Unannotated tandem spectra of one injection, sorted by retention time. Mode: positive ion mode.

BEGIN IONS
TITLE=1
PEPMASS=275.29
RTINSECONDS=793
122.92 999
186.97 621
257.17 549
136.87 483
201.03 213
203.13 130
179.00 115
215.08 115
239.19 89
123.96 89
258.14 86
187.99 83
173.03 73
191.08 69
END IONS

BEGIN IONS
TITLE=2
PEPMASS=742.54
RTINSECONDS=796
675.49 999
657.52 864
449.36 192
639.46 144
461.38 68
621.60 38
689.52 38
707.51 38
724.43 21
END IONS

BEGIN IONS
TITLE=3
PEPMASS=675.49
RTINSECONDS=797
657.50 999
639.54 329
449.34 110
621.53 105
461.46 93
265.18 66
515.50 65
405.44 48
603.59 38
513.37 35
447.35 26
431.47 25
497.50 23
331.29 20
END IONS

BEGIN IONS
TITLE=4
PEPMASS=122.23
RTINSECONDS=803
101.89 999
80.77 168
110.87 144
104.86 127
110.12 126
78.85 99
94.95 24
122.40 23
END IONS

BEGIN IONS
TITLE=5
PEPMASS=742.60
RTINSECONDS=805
675.47 999
657.53 791
449.31 170
639.55 132
461.43 67
689.58 32
621.56 31
707.41 26
END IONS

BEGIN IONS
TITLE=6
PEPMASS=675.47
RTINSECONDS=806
657.63 999
639.50 276
621.62 104
449.34 85
461.40 82
515.38 68
265.22 59
405.39 41
603.72 35
349.32 30
513.35 27
487.47 20
END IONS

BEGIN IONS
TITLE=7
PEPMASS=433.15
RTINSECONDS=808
415.14 999
311.12 462
397.16 224
355.23 197
233.10 145
175.00 113
293.02 105
251.09 73
373.18 69
401.41 61
321.08 38
215.05 32
416.35 25
217.14 24
END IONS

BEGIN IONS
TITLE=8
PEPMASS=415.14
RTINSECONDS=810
397.23 999
355.23 324
233.11 137
215.17 82
337.27 67
261.21 58
293.11 58
243.18 38
175.11 34
369.35 23
END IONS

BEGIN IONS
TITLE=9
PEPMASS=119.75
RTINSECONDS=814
78.86 999
98.81 408
90.93 154
108.12 144
68.92 83
110.32 48
92.89 27
102.03 27
100.97 26
99.41 21
END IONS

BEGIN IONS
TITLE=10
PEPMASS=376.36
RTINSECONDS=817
302.27 999
293.22 821
358.28 272
209.06 199
292.18 131
275.21 58
210.13 43
219.09 30
END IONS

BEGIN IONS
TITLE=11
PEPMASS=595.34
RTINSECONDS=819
577.39 999
335.36 354
559.47 212
535.44 40
517.48 35
317.21 35
243.23 25
357.31 23
261.12 21
END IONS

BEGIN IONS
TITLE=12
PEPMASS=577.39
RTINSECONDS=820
559.45 999
335.29 919
317.31 241
243.22 131
261.29 127
415.37 81
517.51 78
172.97 38
423.55 35
397.47 29
287.27 27
403.32 25
END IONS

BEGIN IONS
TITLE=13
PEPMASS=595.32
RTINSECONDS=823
577.38 999
335.35 399
559.46 247
576.78 123
535.49 56
243.18 29
407.44 29
517.45 28
317.25 26
549.23 25
464.87 24
480.66 23
423.21 20
END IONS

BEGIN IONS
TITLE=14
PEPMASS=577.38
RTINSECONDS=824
335.33 999
559.42 858
317.21 352
243.14 182
517.15 98
415.40 90
261.39 84
560.65 72
172.92 54
299.48 44
389.22 37
533.85 37
351.59 31
423.43 31
END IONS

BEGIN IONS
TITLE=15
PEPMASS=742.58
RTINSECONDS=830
675.49 999
657.51 777
449.36 138
639.56 110
461.45 60
689.66 28
621.49 27
707.40 26
693.53 22
END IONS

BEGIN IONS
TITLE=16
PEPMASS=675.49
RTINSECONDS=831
657.55 999
639.51 317
449.44 125
621.58 91
461.46 60
405.37 52
265.18 44
515.52 41
497.53 33
513.55 32
387.32 26
603.48 23
331.25 20
349.28 20
END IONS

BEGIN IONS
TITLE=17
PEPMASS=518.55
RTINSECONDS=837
500.45 999
183.95 194
501.46 164
352.98 29
217.03 29
293.10 22
END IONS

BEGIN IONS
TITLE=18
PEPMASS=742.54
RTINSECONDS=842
675.49 999
657.59 761
449.40 150
639.64 115
461.43 46
689.38 40
707.34 35
621.56 28
END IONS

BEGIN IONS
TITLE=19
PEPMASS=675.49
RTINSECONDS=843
657.60 999
639.58 320
621.63 161
449.42 132
461.50 107
515.48 84
405.37 62
265.24 53
349.41 37
497.50 36
387.30 26
603.54 25
431.43 20
END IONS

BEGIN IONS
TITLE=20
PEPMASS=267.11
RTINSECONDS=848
118.90 999
249.16 831
130.88 217
112.84 170
136.88 166
94.96 40
END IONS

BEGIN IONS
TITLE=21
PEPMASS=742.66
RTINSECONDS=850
675.49 999
657.48 771
449.31 144
639.56 118
461.46 59
689.43 49
707.38 32
621.62 20
END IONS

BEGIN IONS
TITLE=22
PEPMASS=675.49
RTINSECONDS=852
657.50 999
639.59 305
621.62 129
449.38 113
461.48 90
515.52 57
405.44 46
265.15 43
349.33 36
603.54 33
431.44 29
497.44 26
387.44 21
END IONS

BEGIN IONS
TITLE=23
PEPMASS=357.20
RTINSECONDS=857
159.04 999
235.08 731
217.18 636
177.05 410
299.11 203
175.00 156
339.19 146
189.17 119
199.14 78
281.23 67
104.90 62
149.04 43
131.02 25
116.93 23
END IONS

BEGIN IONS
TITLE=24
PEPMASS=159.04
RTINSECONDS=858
130.94 999
116.95 857
104.93 218
143.98 106
66.91 51
142.00 49
90.92 45
80.85 36
92.92 31
END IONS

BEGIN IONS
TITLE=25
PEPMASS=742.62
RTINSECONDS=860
675.49 999
657.48 744
449.34 145
639.49 123
461.37 62
689.39 48
621.56 24
407.40 23
END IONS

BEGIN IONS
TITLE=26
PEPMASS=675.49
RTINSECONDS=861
657.52 999
639.54 292
449.40 112
621.59 98
461.46 74
515.43 61
265.22 56
405.34 41
331.36 26
603.62 26
487.39 22
END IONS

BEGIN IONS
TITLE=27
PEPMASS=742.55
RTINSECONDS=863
675.46 999
657.58 735
449.33 130
639.48 124
461.48 61
689.44 43
END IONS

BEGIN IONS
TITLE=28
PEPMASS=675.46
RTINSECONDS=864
657.60 999
639.53 293
449.39 134
621.52 131
461.44 76
515.51 68
405.37 64
265.14 58
603.64 35
497.64 26
349.34 22
END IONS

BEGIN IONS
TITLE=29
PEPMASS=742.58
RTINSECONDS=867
675.49 999
657.50 728
449.39 144
639.60 128
461.40 52
689.46 41
707.31 32
621.54 25
407.34 20
END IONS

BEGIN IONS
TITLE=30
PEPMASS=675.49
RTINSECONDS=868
657.53 999
639.60 270
621.61 101
449.39 92
515.44 89
461.40 79
265.23 47
405.23 32
331.32 25
603.62 25
387.38 24
497.51 21
END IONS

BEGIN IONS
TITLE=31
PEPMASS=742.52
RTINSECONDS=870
675.49 999
657.49 743
449.34 149
639.59 108
461.42 71
707.39 24
689.57 23
407.41 22
END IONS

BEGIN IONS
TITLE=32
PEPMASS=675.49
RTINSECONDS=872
657.51 999
639.59 340
621.64 118
449.36 105
461.47 80
515.48 75
603.41 45
265.23 41
405.21 41
387.30 34
497.35 24
313.30 23
END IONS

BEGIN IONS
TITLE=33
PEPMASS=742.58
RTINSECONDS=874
675.49 999
657.59 704
449.43 148
639.57 120
461.45 44
689.54 39
621.52 29
707.47 24
END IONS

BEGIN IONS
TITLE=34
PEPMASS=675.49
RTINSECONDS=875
657.50 999
639.56 303
449.37 121
621.61 105
461.45 100
515.53 78
265.23 56
603.55 44
405.30 42
497.57 28
331.24 27
349.29 23
END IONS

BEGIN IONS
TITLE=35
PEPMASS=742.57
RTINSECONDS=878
675.49 999
657.58 766
449.34 147
639.49 111
461.39 53
689.48 33
707.52 27
621.62 21
349.25 20
END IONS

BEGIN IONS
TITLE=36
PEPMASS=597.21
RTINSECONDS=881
579.34 999
561.36 322
337.38 234
578.62 136
335.15 50
536.32 26
537.51 25
245.30 20
END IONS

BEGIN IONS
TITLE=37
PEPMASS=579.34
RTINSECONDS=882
561.46 999
337.33 486
317.19 160
335.15 152
245.27 45
299.06 28
425.32 23
END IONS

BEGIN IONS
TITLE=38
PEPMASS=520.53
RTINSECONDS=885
502.43 999
183.99 190
503.46 104
END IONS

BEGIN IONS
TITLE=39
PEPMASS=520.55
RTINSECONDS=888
502.42 999
183.99 191
503.47 128
END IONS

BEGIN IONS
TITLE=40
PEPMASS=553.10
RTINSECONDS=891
413.19 999
431.04 684
535.42 445
534.61 376
309.19 272
492.53 187
249.13 185
353.25 147
291.11 140
475.08 131
491.74 114
517.27 108
493.49 103
231.04 91
END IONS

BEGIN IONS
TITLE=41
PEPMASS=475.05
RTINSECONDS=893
457.19 999
293.26 409
353.09 220
456.51 126
215.16 59
415.17 57
337.15 40
233.19 39
397.28 30
439.33 29
425.29 25
434.14 24
175.09 23
352.43 21
END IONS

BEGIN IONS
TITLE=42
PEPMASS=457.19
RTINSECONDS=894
215.18 999
397.17 592
337.19 559
293.15 310
197.09 210
295.18 143
233.14 138
157.04 121
279.20 101
257.15 99
275.07 97
439.42 80
141.99 77
173.13 76
END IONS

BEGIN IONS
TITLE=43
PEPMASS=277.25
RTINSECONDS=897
148.99 999
135.03 911
259.15 859
241.26 545
162.98 466
121.01 354
195.06 305
221.15 301
235.13 281
231.25 240
181.00 211
161.07 200
207.04 192
106.98 189
END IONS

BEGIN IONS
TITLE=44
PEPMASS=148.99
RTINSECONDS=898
120.93 999
106.90 926
92.92 839
80.80 363
66.85 89
131.04 85
78.84 62
94.83 50
END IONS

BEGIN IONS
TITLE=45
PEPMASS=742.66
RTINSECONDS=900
675.49 999
657.50 725
449.32 130
639.57 110
461.36 45
689.51 36
707.39 33
621.59 30
END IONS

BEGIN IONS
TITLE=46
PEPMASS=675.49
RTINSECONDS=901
657.61 999
639.58 331
621.55 133
449.39 106
461.41 78
515.53 62
265.18 51
405.46 44
497.49 36
603.59 32
387.37 26
331.29 22
END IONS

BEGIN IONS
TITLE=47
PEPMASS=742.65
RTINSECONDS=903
675.56 999
657.50 700
449.34 132
639.51 109
461.41 46
707.49 35
689.58 32
407.39 25
621.58 23
END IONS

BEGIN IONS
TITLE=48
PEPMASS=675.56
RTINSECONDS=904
657.53 999
639.61 267
449.42 104
621.58 100
515.41 91
461.44 86
265.14 55
603.61 32
405.37 32
331.27 24
497.52 21
END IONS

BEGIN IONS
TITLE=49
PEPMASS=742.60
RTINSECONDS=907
675.52 999
657.55 766
449.44 144
639.52 134
461.33 45
707.45 31
689.54 31
621.59 22
407.42 22
END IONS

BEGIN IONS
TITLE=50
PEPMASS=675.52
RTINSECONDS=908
657.57 999
639.60 350
449.40 133
621.60 118
461.37 77
515.50 76
265.28 47
387.41 36
405.43 34
349.31 26
497.40 26
479.49 25
603.72 24
487.51 23
END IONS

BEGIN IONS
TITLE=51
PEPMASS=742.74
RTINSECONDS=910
675.48 999
657.52 665
449.33 138
639.58 115
689.41 42
461.46 40
707.45 30
END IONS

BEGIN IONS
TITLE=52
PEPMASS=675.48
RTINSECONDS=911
657.50 999
639.52 292
449.44 121
621.51 101
515.45 99
461.40 91
265.22 80
603.54 44
405.32 36
431.38 33
513.46 27
487.44 26
497.53 26
349.39 22
END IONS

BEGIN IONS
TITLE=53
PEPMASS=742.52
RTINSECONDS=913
675.46 999
657.51 714
449.31 138
639.56 107
689.44 43
461.46 39
707.46 34
407.31 26
621.56 22
END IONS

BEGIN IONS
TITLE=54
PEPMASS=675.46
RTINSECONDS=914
657.54 999
639.51 279
621.60 144
449.43 108
461.37 78
515.49 71
405.33 66
265.16 65
497.46 33
603.55 24
349.26 21
END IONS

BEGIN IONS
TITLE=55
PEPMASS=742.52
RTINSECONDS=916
675.50 999
657.50 727
449.33 131
639.48 107
689.59 40
461.46 38
707.41 30
621.50 25
END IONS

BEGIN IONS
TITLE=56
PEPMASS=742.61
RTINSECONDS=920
675.50 999
657.50 727
449.39 124
639.51 111
461.45 43
689.56 32
621.60 23
END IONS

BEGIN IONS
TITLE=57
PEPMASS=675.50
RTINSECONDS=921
657.55 999
639.58 227
621.63 126
449.39 120
515.48 81
461.43 75
265.16 55
405.41 46
603.62 39
497.48 24
END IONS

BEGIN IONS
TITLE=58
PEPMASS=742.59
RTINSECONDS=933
675.49 999
657.56 669
449.38 121
639.52 107
461.46 45
689.41 39
707.37 26
END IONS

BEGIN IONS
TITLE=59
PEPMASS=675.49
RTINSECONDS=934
657.53 999
639.51 392
449.29 136
621.44 132
515.47 82
461.48 70
265.18 47
349.43 35
405.32 35
603.56 32
487.33 30
447.47 21
END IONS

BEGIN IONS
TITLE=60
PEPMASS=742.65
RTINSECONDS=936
675.48 999
657.51 683
449.29 142
639.55 105
689.56 46
461.41 39
621.50 24
349.28 21
707.44 21
407.39 20
END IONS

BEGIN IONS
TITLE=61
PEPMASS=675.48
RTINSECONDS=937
657.56 999
639.48 314
621.57 152
449.38 104
461.37 93
515.49 74
405.29 52
265.17 41
431.37 22
603.51 22
349.42 21
END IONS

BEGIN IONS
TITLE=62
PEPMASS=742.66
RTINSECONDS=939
675.50 999
657.48 734
449.41 146
639.50 106
461.40 51
689.37 37
707.47 24
621.55 20
END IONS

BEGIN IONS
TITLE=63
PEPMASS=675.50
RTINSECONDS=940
657.49 999
639.53 294
449.34 100
621.68 94
461.44 81
515.49 80
265.20 50
603.62 35
405.39 31
331.20 29
387.27 28
497.41 26
513.43 25
END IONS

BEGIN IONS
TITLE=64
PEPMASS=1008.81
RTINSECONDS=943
657.55 999
941.64 917
639.52 904
923.69 722
449.32 485
727.59 467
621.61 451
959.82 98
515.45 97
443.39 70
595.58 65
431.40 60
425.48 58
531.45 54
END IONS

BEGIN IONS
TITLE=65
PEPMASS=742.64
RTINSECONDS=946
675.49 999
657.50 684
449.31 134
639.51 120
689.47 52
461.49 51
707.48 29
END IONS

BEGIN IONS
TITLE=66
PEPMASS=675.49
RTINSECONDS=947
657.52 999
639.56 296
621.59 124
449.42 122
515.44 88
461.50 81
405.31 64
265.20 36
431.39 28
387.40 22
603.64 20
END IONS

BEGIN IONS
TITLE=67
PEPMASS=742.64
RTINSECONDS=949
675.51 999
657.52 692
449.41 137
639.54 114
461.43 49
689.60 33
707.42 26
621.55 22
END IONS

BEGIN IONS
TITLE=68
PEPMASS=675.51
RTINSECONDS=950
657.48 999
639.59 317
621.62 154
449.36 137
461.40 107
515.50 73
265.26 56
603.53 39
405.36 30
331.32 24
487.45 22
531.51 21
497.40 21
END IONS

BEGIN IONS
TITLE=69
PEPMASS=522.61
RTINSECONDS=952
504.47 999
183.98 195
505.44 130
END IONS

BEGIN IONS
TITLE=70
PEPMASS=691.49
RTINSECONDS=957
277.22 999
579.46 684
647.53 517
321.29 388
265.07 275
233.25 264
309.26 226
343.37 225
353.46 215
305.28 213
603.39 188
515.41 182
299.19 150
235.09 148
END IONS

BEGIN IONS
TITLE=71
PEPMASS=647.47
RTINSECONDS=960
277.28 999
535.35 579
321.29 320
603.37 276
559.55 226
299.30 200
233.23 159
353.29 136
447.29 135
309.15 116
265.18 113
515.54 103
221.12 96
343.34 93
END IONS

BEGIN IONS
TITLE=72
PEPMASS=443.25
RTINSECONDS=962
295.11 999
277.11 779
217.10 385
425.14 281
235.07 259
383.18 219
160.98 46
177.03 37
365.21 35
199.14 35
259.13 34
253.24 33
159.06 30
157.04 29
END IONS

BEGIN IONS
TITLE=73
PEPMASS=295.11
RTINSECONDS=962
277.25 999
217.17 237
235.17 146
160.97 58
253.25 43
END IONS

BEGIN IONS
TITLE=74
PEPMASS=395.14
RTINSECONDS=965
293.13 999
235.17 531
335.23 393
175.10 359
233.22 291
275.13 271
353.02 146
216.99 108
215.15 103
193.10 72
157.00 48
257.17 38
251.14 20
END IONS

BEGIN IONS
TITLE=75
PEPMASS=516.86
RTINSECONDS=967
404.32 999
474.14 991
481.40 659
215.17 613
456.12 595
403.26 468
174.98 466
349.22 414
395.35 406
499.34 400
352.23 389
322.20 351
471.45 340
338.20 306
END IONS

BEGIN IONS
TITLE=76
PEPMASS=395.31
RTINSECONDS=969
293.20 999
235.15 588
175.00 409
335.17 398
275.18 276
233.11 275
353.02 164
215.16 116
217.02 110
377.30 88
193.13 66
157.06 64
257.10 42
251.20 24
END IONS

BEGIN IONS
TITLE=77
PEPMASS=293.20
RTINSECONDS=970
233.20 999
175.02 155
215.16 149
251.10 68
275.26 48
121.05 38
END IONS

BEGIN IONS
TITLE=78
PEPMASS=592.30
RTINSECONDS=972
393.16 999
515.28 969
453.13 726
351.21 476
473.14 299
575.00 194
291.14 167
231.12 101
455.26 94
333.13 78
255.14 73
273.13 73
213.08 68
335.16 67
END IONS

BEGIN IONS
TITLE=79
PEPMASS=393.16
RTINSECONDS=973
291.17 999
203.14 491
233.08 425
245.18 383
351.24 296
231.05 270
173.02 196
335.18 190
273.05 176
333.18 146
293.12 132
215.05 99
213.09 94
261.16 67
END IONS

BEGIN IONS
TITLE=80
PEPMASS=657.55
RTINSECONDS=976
639.64 999
443.48 122
621.67 112
469.46 70
449.47 66
429.46 43
487.10 39
273.10 37
353.27 35
585.63 31
451.35 30
347.19 29
595.58 28
497.41 28
END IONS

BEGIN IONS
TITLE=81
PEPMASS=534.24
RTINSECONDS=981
457.19 999
335.24 205
395.19 126
439.27 49
277.08 49
275.09 41
197.15 37
215.10 36
397.26 33
317.00 32
516.48 28
156.98 27
216.99 26
END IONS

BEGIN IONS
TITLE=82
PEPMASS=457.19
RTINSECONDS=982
215.09 999
157.04 803
275.12 706
337.29 493
397.18 466
217.01 360
233.15 245
335.24 215
187.07 177
175.06 159
141.98 148
293.15 144
415.21 127
197.14 126
END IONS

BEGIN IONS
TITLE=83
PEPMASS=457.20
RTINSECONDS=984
215.14 999
157.02 782
275.21 686
337.24 534
397.19 453
217.01 346
335.16 210
233.20 195
415.26 172
175.05 166
187.06 162
293.14 126
279.13 111
197.15 110
END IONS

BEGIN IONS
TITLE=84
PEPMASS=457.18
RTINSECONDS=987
215.13 999
157.07 943
275.22 756
337.24 469
397.31 460
217.00 382
233.16 275
335.22 274
415.19 255
175.11 222
187.14 197
293.19 183
197.14 158
142.09 138
END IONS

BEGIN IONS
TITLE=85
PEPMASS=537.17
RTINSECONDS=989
519.15 999
355.18 429
415.22 306
233.21 125
397.22 103
215.17 74
337.08 71
459.17 49
175.07 44
399.27 20
END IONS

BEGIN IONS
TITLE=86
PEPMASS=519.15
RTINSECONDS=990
215.09 999
355.20 701
337.21 604
397.21 434
197.06 261
477.07 254
459.29 228
279.21 217
295.26 153
253.18 125
257.19 91
233.21 85
175.03 76
157.17 76
END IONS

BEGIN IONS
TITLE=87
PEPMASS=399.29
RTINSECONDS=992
217.17 999
277.15 491
159.08 432
175.09 124
235.19 94
199.06 93
339.25 69
177.02 62
189.11 50
281.14 46
357.23 37
173.08 28
219.03 27
321.24 26
END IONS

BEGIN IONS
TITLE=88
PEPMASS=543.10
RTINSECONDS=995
525.10 999
335.25 630
465.29 315
395.22 156
215.15 105
275.16 70
257.15 56
377.24 45
157.03 22
394.56 22
END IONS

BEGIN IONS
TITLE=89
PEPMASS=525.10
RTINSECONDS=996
215.10 999
465.29 986
257.17 452
335.16 396
172.98 282
377.23 169
275.16 95
405.22 85
317.06 63
423.20 49
293.25 47
197.05 43
233.10 39
187.09 29
END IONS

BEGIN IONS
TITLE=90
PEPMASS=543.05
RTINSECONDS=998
525.14 999
335.27 529
465.31 208
395.18 124
215.17 71
275.23 59
257.14 51
483.26 36
317.11 28
377.18 27
197.02 22
END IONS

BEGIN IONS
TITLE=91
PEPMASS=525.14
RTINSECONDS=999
465.31 999
215.16 833
257.17 376
335.09 210
173.02 192
405.30 116
377.06 91
507.59 76
423.25 68
316.91 65
197.20 47
275.22 46
447.47 43
271.23 40
END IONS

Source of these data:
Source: Celastrus orbiculatus
Acquired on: Thermo LTQ
Title: 20200424 Celastrace orbiculatus CBNU
Keywords: Dihydroagarofuran
